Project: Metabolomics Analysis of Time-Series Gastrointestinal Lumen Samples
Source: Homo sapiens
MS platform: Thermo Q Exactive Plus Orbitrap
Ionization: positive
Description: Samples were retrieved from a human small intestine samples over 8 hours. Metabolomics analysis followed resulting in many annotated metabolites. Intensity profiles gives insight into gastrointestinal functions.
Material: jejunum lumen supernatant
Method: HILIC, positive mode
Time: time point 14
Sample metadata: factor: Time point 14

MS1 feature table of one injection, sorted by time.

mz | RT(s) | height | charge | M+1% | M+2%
306.1669 | 517 | 6.7e5 | 1 | 15 | -
287.2450 | 517 | 5.6e5 | 1 | 14 | -
337.1116 | 517 | 4.4e5 | - | - | -
118.0654 | 518 | 2.4e6 | - | - | -
74.0849 | 518 | 2.5e5 | - | - | -
341.1830 | 519 | 1.3e6 | 1 | 16 | -
102.1280 | 519 | 1.7e6 | - | - | -
214.1506 | 519 | 5.1e5 | - | - | -
184.1087 | 519 | 3.6e5 | - | - | -
191.1547 | 519 | 3.5e5 | - | - | -
632.3631 | 519 | 3.4e5 | - | - | -
678.3115 | 519 | 3.0e5 | 1 | 41 | -
302.0880 | 520 | 2.5e5 | - | - | -
364.1514 | 520 | 2.4e5 | - | - | -
75.0999 | 520 | 1.5e6 | - | - | -
188.0358 | 520 | 7.0e5 | - | - | -
375.1887 | 520 | 3.7e5 | - | - | -
264.1197 | 520 | 3.0e5 | - | - | -
316.6853 | 520 | 2.8e5 | 2 | 29 | -
568.2533 | 520 | 2.6e5 | 1 | 26 | -
205.1188 | 520 | 2.4e5 | - | - | -
72.0811 | 521 | 1.4e6 | - | - | -
267.1094 | 521 | 6.7e5 | - | - | -
174.1039 | 521 | 4.4e5 | - | - | -
102.1280 | 521 | 1.7e6 | - | - | -
145.1452 | 521 | 3.2e5 | - | - | -
231.0990 | 521 | 2.6e5 | - | - | -
186.1605 | 522 | 2.6e5 | - | - | -
266.1123 | 522 | 7.9e5 | - | - | -
154.1343 | 522 | 7.0e5 | - | - | -
156.1500 | 522 | 6.5e5 | 1 | 9 | -
214.0314 | 522 | 6.3e5 | - | - | -
191.0408 | 522 | 2.9e5 | - | - | -
248.1139 | 522 | 2.6e5 | - | - | -
227.1033 | 523 | 1.9e6 | 1 | 16 | -
226.1193 | 523 | 1.7e6 | 1 | 13 | -
72.0810 | 523 | 1.7e6 | - | - | -
75.1000 | 523 | 1.3e6 | - | - | -
83.0606 | 523 | 7.6e5 | 1 | 6 | -
104.1072 | 523 | 5.7e5 | - | - | -
101.0712 | 523 | 4.5e5 | - | - | -
438.2359 | 523 | 4.3e5 | - | - | -
218.1255 | 523 | 4.3e5 | - | - | -
64.5263 | 523 | 4.2e5 | - | - | -
439.1436 | 523 | 2.5e5 | - | - | -
64.5273 | 523 | 2.5e5 | - | - | -
174.0903 | 523 | 2.5e6 | 1 | 6 | -
151.1019 | 523 | 1.8e6 | - | - | -
134.0753 | 523 | 1.2e6 | - | - | -
115.1233 | 523 | 1.1e6 | - | - | -
89.0760 | 523 | 9.6e5 | - | - | -
545.2941 | 523 | 5.8e5 | 1 | 11 | -
263.1069 | 523 | 3.4e5 | - | - | -
151.0482 | 523 | 3.3e5 | - | - | -
87.0635 | 523 | 2.7e5 | - | - | -
102.1280 | 524 | 1.7e6 | - | - | -
88.0697 | 524 | 8.4e5 | - | - | -
567.2764 | 524 | 5.7e5 | 1 | 34 | -
214.1465 | 524 | 6.4e5 | - | - | -
95.0494 | 524 | 5.5e5 | - | - | -
77.0388 | 524 | 1.6e6 | - | - | -
122.0968 | 524 | 8.5e5 | - | - | -
274.1405 | 524 | 2.7e5 | - | - | -
356.1198 | 525 | 4.0e5 | - | - | -
361.0753 | 525 | 2.9e5 | - | - | -
72.0810 | 525 | 1.5e6 | - | - | -
381.1756 | 525 | 7.6e5 | 1 | 15 | -
359.1935 | 525 | 6.3e5 | 1 | 16 | -
106.0498 | 525 | 2.3e5 | - | - | -
75.1000 | 526 | 1.4e6 | - | - | -
439.1836 | 526 | 5.5e5 | 1 | 16 | -
296.1250 | 526 | 5.0e5 | - | - | -
824.7626 | 526 | 2.4e5 | 3 | 111 | -
337.1115 | 526 | 7.4e5 | 1 | 12 | -
461.1656 | 526 | 3.1e5 | - | - | -
314.1107 | 526 | 2.8e5 | - | - | -
264.1196 | 526 | 2.7e5 | - | - | -
468.2079 | 526 | 2.7e5 | - | - | -
106.0502 | 527 | 1.7e6 | 1 | 2 | -
60.0448 | 527 | 5.8e5 | - | - | -
457.2195 | 527 | 4.9e5 | - | - | -
261.0590 | 527 | 1.3e6 | 1 | 8 | -
230.1143 | 527 | 8.5e5 | - | - | -
63.0635 | 527 | 6.1e5 | - | - | -
442.1922 | 527 | 5.3e5 | 1 | 23 | -
252.0962 | 527 | 5.3e5 | - | - | -
91.0584 | 527 | 3.0e5 | - | - | -
367.1222 | 528 | 1.7e6 | 1 | 16 | -
420.2101 | 528 | 6.0e5 | 1 | 21 | -
385.2569 | 528 | 4.2e5 | - | - | -
347.0959 | 528 | 3.2e5 | - | - | -
284.1348 | 528 | 2.7e5 | - | - | -
118.0654 | 528 | 2.0e6 | - | - | -
191.1032 | 528 | 8.4e5 | - | - | -
306.1669 | 528 | 5.6e5 | - | - | -
334.1440 | 528 | 5.4e5 | 1 | 16 | -
322.1883 | 529 | 5.4e5 | 1 | 19 | -
116.1073 | 529 | 1.1e6 | - | - | -
122.0968 | 529 | 8.9e5 | - | - | -
293.0853 | 529 | 2.9e5 | - | - | -
